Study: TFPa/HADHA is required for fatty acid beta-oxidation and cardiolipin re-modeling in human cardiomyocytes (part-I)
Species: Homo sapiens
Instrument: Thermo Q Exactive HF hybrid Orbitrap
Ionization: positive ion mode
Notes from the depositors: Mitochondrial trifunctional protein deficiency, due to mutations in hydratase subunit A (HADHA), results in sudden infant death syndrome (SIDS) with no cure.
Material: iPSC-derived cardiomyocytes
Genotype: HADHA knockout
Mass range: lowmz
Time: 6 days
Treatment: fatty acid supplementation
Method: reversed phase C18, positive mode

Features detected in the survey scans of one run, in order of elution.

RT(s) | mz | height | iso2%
661 | 338.233 | 5.4e5 | -
661 | 579.293 | 2.9e5 | -
661 | 211.193 | 7.1e5 | -
661 | 216.923 | 5.4e5 | -
661 | 225.209 | 5.1e5 | -
661 | 317.115 | 4.5e5 | -
661 | 164.136 | 3.6e5 | -
661 | 436.342 | 3.1e5 | -
661 | 213.191 | 2.9e5 | -
661 | 142.004 | 2.6e5 | -
661 | 214.953 | 2.0e5 | -
661 | 1011.835 | 3.4e5 | 18
661 | 218.920 | 2.3e5 | -
661 | 987.826 | 2.1e5 | -
662 | 413.266 | 2.1e6 | -
662 | 435.322 | 2.6e5 | -
662 | 130.153 | 2.4e5 | -
662 | 353.252 | 2.4e5 | -
662 | 226.951 | 4.4e5 | -
662 | 464.373 | 3.1e5 | -
662 | 239.225 | 2.2e5 | -
663 | 323.197 | 4.7e5 | -
663 | 1033.897 | 2.8e5 | -
663 | 192.073 | 2.0e5 | -
663 | 891.776 | 5.8e5 | -
664 | 1006.879 | 1.0e6 | 38
664 | 917.792 | 6.2e5 | -
664 | 279.145 | 3.9e5 | -
664 | 887.826 | 1.4e6 | -
664 | 914.844 | 5.8e5 | -
664 | 942.848 | 4.1e5 | -
664 | 1032.896 | 3.1e5 | -
664 | 873.731 | 2.3e5 | -
664 | 214.102 | 1.0e6 | -
664 | 135.084 | 5.5e5 | -
664 | 214.112 | 2.2e5 | -
666 | 941.732 | 3.4e5 | -
666 | 213.232 | 2.3e5 | -
666 | 886.822 | 2.3e6 | -
666 | 936.892 | 1.6e6 | 17
666 | 219.700 | 1.5e6 | -
666 | 976.918 | 1.4e6 | -
666 | 579.534 | 1.1e6 | -
666 | 226.204 | 1.0e6 | -
666 | 219.707 | 8.7e5 | -
666 | 219.951 | 8.7e5 | -
666 | 605.550 | 7.0e5 | -
666 | 990.935 | 6.4e5 | -
666 | 226.455 | 6.1e5 | -
666 | 213.196 | 6.0e5 | -
666 | 920.862 | 5.9e5 | -
666 | 879.719 | 5.7e5 | -
666 | 219.958 | 5.4e5 | -
666 | 900.751 | 4.9e5 | -
666 | 925.760 | 4.4e5 | -
666 | 226.462 | 4.1e5 | -
666 | 213.203 | 3.7e5 | -
666 | 213.447 | 3.6e5 | -
666 | 909.862 | 3.0e5 | -
666 | 919.844 | 3.0e5 | -
666 | 894.845 | 2.7e5 | -
666 | 977.776 | 2.5e5 | -
667 | 304.213 | 5.3e5 | -
667 | 905.731 | 3.9e5 | -
667 | 213.453 | 2.2e5 | -
668 | 934.879 | 1.2e6 | -
668 | 960.894 | 8.3e5 | -
668 | 899.746 | 6.3e5 | -
668 | 226.211 | 6.3e5 | -
668 | 946.877 | 4.5e5 | -
668 | 926.766 | 4.5e5 | -
668 | 603.535 | 4.0e5 | -
668 | 921.865 | 3.2e5 | -
668 | 942.732 | 2.9e5 | -
668 | 232.708 | 2.8e5 | -
668 | 226.706 | 2.3e5 | -
668 | 988.927 | 2.2e6 | -
668 | 860.806 | 2.2e6 | -
668 | 808.775 | 1.5e6 | -
668 | 1000.926 | 1.2e6 | 37
668 | 908.849 | 1.2e6 | -
668 | 577.519 | 1.1e6 | -
668 | 551.503 | 8.1e5 | -
668 | 1014.942 | 5.6e5 | -
668 | 939.855 | 5.3e5 | -
668 | 304.207 | 4.3e5 | -
668 | 967.745 | 3.3e5 | -
668 | 750.558 | 3.0e5 | -
669 | 938.855 | 5.2e5 | -
669 | 210.058 | 2.3e5 | -
670 | 951.769 | 2.0e5 | -
670 | 935.804 | 2.2e6 | 19
670 | 839.746 | 1.0e6 | -
670 | 813.731 | 3.7e5 | -
670 | 814.733 | 3.3e5 | -
670 | 240.268 | 2.9e5 | -
670 | 214.106 | 3.5e5 | -
670 | 130.152 | 1.9e5 | -
670 | 943.807 | 1.9e5 | -
671 | 865.762 | 5.5e5 | -
671 | 301.194 | 2.1e5 | -
671 | 214.080 | 1.2e6 | -
671 | 214.102 | 1.1e6 | -
671 | 279.145 | 4.1e5 | -
671 | 917.792 | 3.3e5 | -
671 | 214.070 | 2.9e5 | -
671 | 213.232 | 2.4e5 | -
671 | 214.953 | 2.3e5 | -
671 | 663.454 | 2.2e5 | -
672 | 752.749 | 3.6e5 | -
672 | 217.969 | 1.9e5 | -
672 | 214.146 | 1.9e5 | -
672 | 480.396 | 2.7e5 | -
672 | 210.084 | 2.3e5 | -
673 | 722.681 | 2.5e6 | 17
673 | 369.352 | 1.5e6 | -
673 | 727.637 | 8.5e5 | 26
673 | 130.161 | 7.4e5 | -
673 | 414.270 | 5.1e5 | -
673 | 1026.943 | 4.4e5 | -
673 | 891.777 | 4.0e5 | -
674 | 265.144 | 3.8e5 | -
674 | 338.342 | 2.2e5 | -
674 | 961.819 | 1.5e6 | 29
674 | 589.555 | 1.3e6 | 7
674 | 987.835 | 6.2e5 | -
674 | 1027.945 | 3.9e5 | -
674 | 1040.957 | 2.7e5 | -
674 | 1010.902 | 2.4e5 | -
674 | 149.016 | 2.3e5 | -
674 | 880.869 | 1.6e6 | 19
674 | 819.780 | 1.6e6 | 16
674 | 920.901 | 1.5e6 | 22
674 | 793.764 | 1.2e6 | 15
674 | 932.901 | 1.1e6 | 21
674 | 894.884 | 8.8e5 | 17
674 | 551.503 | 8.6e5 | -
674 | 946.917 | 7.0e5 | -
674 | 845.796 | 7.0e5 | -
674 | 892.875 | 4.1e5 | -
674 | 578.523 | 3.9e5 | -
674 | 857.736 | 3.6e5 | -
674 | 866.853 | 2.8e5 | -
674 | 138.091 | 2.8e5 | -
674 | 1052.957 | 2.8e5 | -
674 | 209.198 | 2.6e5 | -
674 | 209.449 | 2.0e5 | -
675 | 158.154 | 2.4e5 | -
675 | 918.888 | 1.9e5 | -
675 | 279.152 | 7.8e5 | -
676 | 214.074 | 4.8e5 | -
676 | 196.159 | 1.9e5 | -
677 | 149.016 | 2.5e5 | -
677 | 899.721 | 2.1e5 | -
677 | 888.838 | 1.5e6 | 34
677 | 892.829 | 4.1e5 | -
677 | 938.853 | 2.6e5 | -
677 | 866.815 | 2.4e5 | -
678 | 1008.894 | 6.1e5 | -
678 | 129.102 | 6.0e5 | -
678 | 130.153 | 2.5e5 | -
678 | 918.846 | 2.4e5 | -
678 | 870.788 | 2.2e5 | -
678 | 858.740 | 1.9e5 | -
679 | 917.793 | 3.9e5 | -
679 | 198.177 | 2.8e5 | -
679 | 214.954 | 1.9e5 | -
680 | 279.141 | 4.6e5 | -
680 | 935.804 | 4.3e5 | -
680 | 436.342 | 3.7e5 | -
680 | 121.028 | 3.5e5 | -
680 | 1034.910 | 2.9e5 | -
680 | 371.240 | 2.4e5 | -
680 | 691.418 | 1.9e5 | -
681 | 324.217 | 1.2e6 | -
681 | 338.232 | 6.4e5 | -
681 | 323.196 | 6.3e5 | -
681 | 353.252 | 3.0e5 | -
681 | 210.084 | 3.0e5 | -
681 | 279.173 | 2.8e5 | -
681 | 226.217 | 2.0e5 | -
681 | 142.004 | 2.0e5 | -
682 | 216.923 | 5.5e5 | -
682 | 226.951 | 5.4e5 | -
682 | 206.894 | 2.1e5 | -
682 | 218.920 | 2.1e5 | -
683 | 225.209 | 7.2e5 | -
683 | 283.274 | 4.4e5 | -
683 | 429.240 | 2.0e5 | -
683 | 958.916 | 1.9e5 | -
683 | 302.144 | 2.3e6 | -
683 | 914.853 | 1.6e6 | -
683 | 893.793 | 1.0e6 | 25
683 | 579.293 | 4.0e5 | -
683 | 766.764 | 3.6e5 | -
683 | 1014.854 | 2.2e5 | -
683 | 921.814 | 2.1e5 | -
683 | 239.225 | 2.0e5 | -
683 | 537.394 | 1.9e5 | -
684 | 317.115 | 6.2e5 | -
